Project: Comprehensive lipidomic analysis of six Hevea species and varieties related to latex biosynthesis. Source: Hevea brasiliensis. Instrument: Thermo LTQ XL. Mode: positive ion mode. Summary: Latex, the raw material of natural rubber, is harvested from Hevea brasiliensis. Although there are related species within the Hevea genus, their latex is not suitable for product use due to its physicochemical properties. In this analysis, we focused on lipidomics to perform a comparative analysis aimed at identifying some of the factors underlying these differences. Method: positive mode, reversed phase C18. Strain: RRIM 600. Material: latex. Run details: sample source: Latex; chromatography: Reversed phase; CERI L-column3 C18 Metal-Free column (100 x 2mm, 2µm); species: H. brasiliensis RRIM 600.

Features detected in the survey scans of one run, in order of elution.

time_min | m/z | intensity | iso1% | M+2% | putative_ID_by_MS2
15.28 | 765.6 | 6.5e3 | - | - |
15.33 | 829.6 | 1.5e4 | - | - |
15.33 | 801.6 | 7.6e3 | - | - |
15.33 | 219.2 | 6.9e3 | - | - |
15.62 | 355.1 | 1.1e4 | - | - |
15.62 | 341.1 | 8.0e3 | - | - |
15.66 | 653.4 | 3.1e4 | - | - |
15.66 | 429.1 | 6.8e3 | - | - |
15.77 | 610.6 | 1.4e4 | 59 | - |
15.82 | 679.5 | 3.4e4 | 55 | 11 |
15.82 | 724.5 | 8.7e3 | - | - |
15.91 | 640.6 | 7.2e3 | - | - |
16.08 | 1226.8 | 1.2e4 | 75 | - |
16.08 | 1254.8 | 8.8e3 | 91 | - |
16.20 | 907.6 | 1.1e4 | 59 | - |
16.33 | 223.1 | 6.5e3 | - | - |
16.35 | 696.5 | 6.2e3 | 46 | - |
16.36 | 736.5 | 9.7e3 | 42 | - |
16.40 | 1154.7 | 1.1e4 | 82 | 29 |
16.51 | 1138.8 | 1.6e4 | 92 | - |
16.51 | 1166.8 | 1.3e4 | 61 | - |
16.56 | 531.4 | 6.3e3 | - | - |
16.63 | 327.2 | 1.8e4 | 34 | - |
16.63 | 782.6 | 9.0e3 | - | - |
16.68 | 355.3 | 5.9e4 | 25 | - |
16.68 | 521.4 | 2.8e4 | 32 | - |
16.82 | 599.5 | 1.3e4 | 55 | - |
16.82 | 1208.8 | 9.6e3 | 103 | - |
16.82 | 1236.8 | 7.7e3 | 76 | - |
16.89 | 719.5 | 6.9e3 | - | - |
16.94 | 662.5 | 6.8e3 | 32 | - |
16.99 | 638.6 | 4.5e4 | 40 | - | C40H80NO4+
17.06 | 681.5 | 2.8e4 | 47 | - |
17.06 | 909.6 | 2.2e4 | 53 | 15 |
17.06 | 668.6 | 1.5e4 | - | - |
17.06 | 609.3 | 1.4e4 | - | - |
17.06 | 1226.8 | 1.0e4 | 50 | - |
17.13 | 497.4 | 1.9e4 | 27 | - |
17.13 | 427.3 | 1.3e4 | - | - |
17.19 | 921.6 | 9.9e3 | 44 | - |
17.19 | 371.1 | 9.8e3 | - | - |
17.31 | 1210.8 | 1.7e5 | 83 | - |
17.31 | 1238.8 | 1.1e5 | 80 | - |
17.31 | 1231.7 | 2.4e4 | 101 | - |
17.31 | 1215.8 | 2.0e4 | 86 | - |
17.43 | 341.1 | 6.9e3 | - | - |
17.57 | 784.6 | 1.9e4 | 58 | - |
17.57 | 965.6 | 1.2e4 | 87 | - |
17.57 | 960.7 | 7.2e3 | - | - |
17.64 | 575.5 | 7.9e3 | - | - |
17.71 | 724.6 | 2.3e4 | 51 | - |
17.71 | 742.6 | 1.1e4 | 73 | - |
17.78 | 764.6 | 3.8e4 | 49 | - |
17.78 | 601.5 | 2.8e4 | 43 | - |
17.78 | 721.5 | 1.6e4 | - | - |
17.78 | 716.5 | 1.4e4 | - | - |
17.78 | 562.5 | 8.2e3 | - | - |
17.78 | 780.5 | 7.6e3 | - | - |
17.91 | 586.4 | 3.2e4 | - | - |
18.10 | 355.3 | 4.0e4 | 17 | - |
18.10 | 666.6 | 3.1e4 | 43 | - |
18.10 | 911.6 | 3.1e4 | 69 | 17 |
18.10 | 383.3 | 1.9e4 | - | - |
18.10 | 923.6 | 1.1e4 | 68 | - |
18.10 | 549.4 | 9.9e3 | - | - |
18.10 | 544.4 | 7.0e3 | - | - |
18.20 | 607.4 | 6.5e3 | - | - |
18.37 | 429.1 | 6.4e3 | - | - |
18.42 | 1192.8 | 2.8e4 | 77 | - |
18.42 | 1220.8 | 1.9e4 | 85 | - |
18.49 | 963.7 | 6.2e3 | - | - |
18.56 | 1194.8 | 1.9e5 | - | - |
18.56 | 577.5 | 6.6e3 | - | - |
18.70 | 1194.8 | 1.2e6 | 82 | - | C73H108O12 [M+NH4]+
18.70 | 1222.8 | 6.1e5 | - | - |
18.70 | 1224.9 | 2.3e5 | 31 | 7 |
18.70 | 1215.7 | 1.6e5 | 75 | - |
18.70 | 1199.8 | 6.5e4 | 81 | - |
18.70 | 1198.8 | 2.5e4 | - | - |
18.70 | 967.6 | 2.2e4 | 53 | - |
18.70 | 786.6 | 2.0e4 | 55 | - | PC 36:2, C44H84NO8P [M+H]+
18.70 | 1209.8 | 1.7e4 | - | - |
18.70 | 962.7 | 8.7e3 | - | - |
18.83 | 723.5 | 2.1e4 | 45 | - |
18.83 | 637.5 | 1.1e4 | - | - |
18.90 | 603.5 | 3.2e4 | 45 | - |
18.90 | 718.5 | 1.7e4 | 35 | - |
18.90 | 745.5 | 7.4e3 | - | - |
19.10 | 792.6 | 1.0e4 | - | - |
19.17 | 913.7 | 1.9e4 | 56 | - |
19.17 | 427.2 | 1.7e4 | - | - |
19.17 | 925.7 | 8.7e3 | - | - |
19.38 | 1258.6 | 6.7e3 | - | - |
19.59 | 663.4 | 1.3e5 | 47 | - |
19.59 | 708.5 | 5.0e4 | - | - |
19.59 | 788.6 | 2.6e4 | - | - | PC 36:1, C44H86NO8P [M+H]+
19.59 | 969.6 | 2.6e4 | - | - |
19.59 | 341.1 | 7.6e3 | - | - |
19.72 | 663.5 | 4.6e6 | 25 | 11 |
19.72 | 685.4 | 2.8e5 | 45 | 11 |
